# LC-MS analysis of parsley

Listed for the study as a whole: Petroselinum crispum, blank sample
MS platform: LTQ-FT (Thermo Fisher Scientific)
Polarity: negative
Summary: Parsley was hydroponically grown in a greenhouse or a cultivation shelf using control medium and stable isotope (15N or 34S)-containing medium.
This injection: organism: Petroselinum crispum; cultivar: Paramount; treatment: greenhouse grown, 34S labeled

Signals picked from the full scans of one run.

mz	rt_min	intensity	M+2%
639.1581	42.80	2.1e4	-
735.2267	42.80	2.0e4	-
429.2139	42.80	1.8e4	-
457.2120	42.84	5.3e4	-
719.2781	42.84	5.0e4	-
861.4138	42.84	5.0e4	-
871.2527	42.84	4.6e4	-
919.3108	42.84	4.3e4	-
873.2704	42.84	2.5e4	-
454.1727	42.84	2.2e4	-
865.4089	42.84	1.9e4	-
491.1204	42.84	1.6e4	-
697.2357	42.87	8.2e4	-
663.1939	42.87	7.2e4	-
897.2319	42.87	4.8e4	-
557.1885	42.87	4.1e4	-
767.2782	42.87	3.5e4	20
977.3701	42.87	2.4e4	-
619.2249	42.87	2.3e4	-
500.1786	42.87	1.9e4	-
717.2626	42.87	1.7e4	-
667.2251	42.91	3.5e4	-
547.1679	42.91	3.1e4	-
715.2465	42.91	2.8e4	-
393.1772	42.91	2.0e4	-
337.0933	42.94	7.4e4	-
651.2681	42.94	4.7e4	-
549.2200	42.94	4.7e4	-
875.3929	42.94	4.3e4	-
841.3511	42.94	3.4e4	-
827.2050	42.94	3.0e4	-
441.1773	42.94	2.9e4	-
857.2008	42.94	2.7e4	-
1011.4667	42.94	2.1e4	-
545.2251	42.94	2.0e4	-
341.1246	42.98	4.8e4	-
833.3459	42.98	3.9e4	-
533.2643	43.01	6.9e4	-
783.2360	43.01	6.8e4	-
753.2259	43.01	3.5e4	-
345.1560	43.01	2.3e4	-
1005.3103	43.01	2.1e4	-
1039.2948	43.01	1.7e4	-
749.1945	43.05	6.7e4	-
613.2146	43.05	5.1e4	-
957.2522	43.05	4.9e4	13
649.2354	43.05	2.5e4	-
1007.3615	43.05	2.3e4	-
387.1302	43.05	2.3e4	-
837.3770	43.05	2.3e4	-
1107.3205	43.05	2.1e4	-
1173.2966	43.05	2.0e4	-
631.2617	43.05	2.0e4	-
655.2826	43.05	1.7e4	-
593.2822	43.09	4.3e4	-
1093.2323	43.09	2.6e4	-
663.2879	43.09	2.4e4	-
581.6126	43.09	2.3e4	-
526.2208	43.09	2.0e4	-
979.3101	43.09	1.9e4	-
1011.3924	43.09	1.9e4	-
959.3752	43.09	1.7e4	-
809.2885	43.12	2.2e4	-
803.3351	43.12	2.2e4	-
613.9244	43.12	1.8e4	-
1100.3265	43.16	2.7e4	-
517.1206	43.16	2.3e4	-
977.4815	43.16	1.9e4	-
973.4499	43.19	6.9e4	-
1137.2962	43.19	2.8e4	23
629.2457	43.19	2.6e4	-
1143.3423	43.19	2.2e4	-
405.1772	43.19	2.0e4	-
817.2778	43.19	1.9e4	-
451.1828	43.19	1.9e4	-
1069.3064	43.19	1.8e4	-
873.3413	43.19	1.6e4	-
543.1728	43.22	5.4e4	-
771.1993	43.22	4.5e4	-
1095.4876	43.22	3.4e4	-
617.2096	43.22	2.0e4	-
969.4192	43.26	5.6e4	13
881.4033	43.26	3.2e4	-
435.1304	43.26	2.6e4	-
999.2990	43.29	1.6e4	-
567.2665	43.29	1.6e4	-
591.2663	43.33	5.7e4	-
645.2044	43.33	3.5e4	-
529.1571	43.33	3.5e4	-
535.1828	43.36	2.6e4	-
931.2888	43.36	2.4e4	-
526.2269	43.36	2.2e4	-
497.1671	43.36	2.0e4	-
650.0425	43.36	1.9e4	-
637.1419	43.36	1.8e4	-
517.1570	43.39	5.3e4	-
809.3821	43.39	2.2e4	-
651.2507	43.39	1.6e4	-
1001.2797	43.39	1.6e4	-
1051.3882	43.42	8.7e4	18
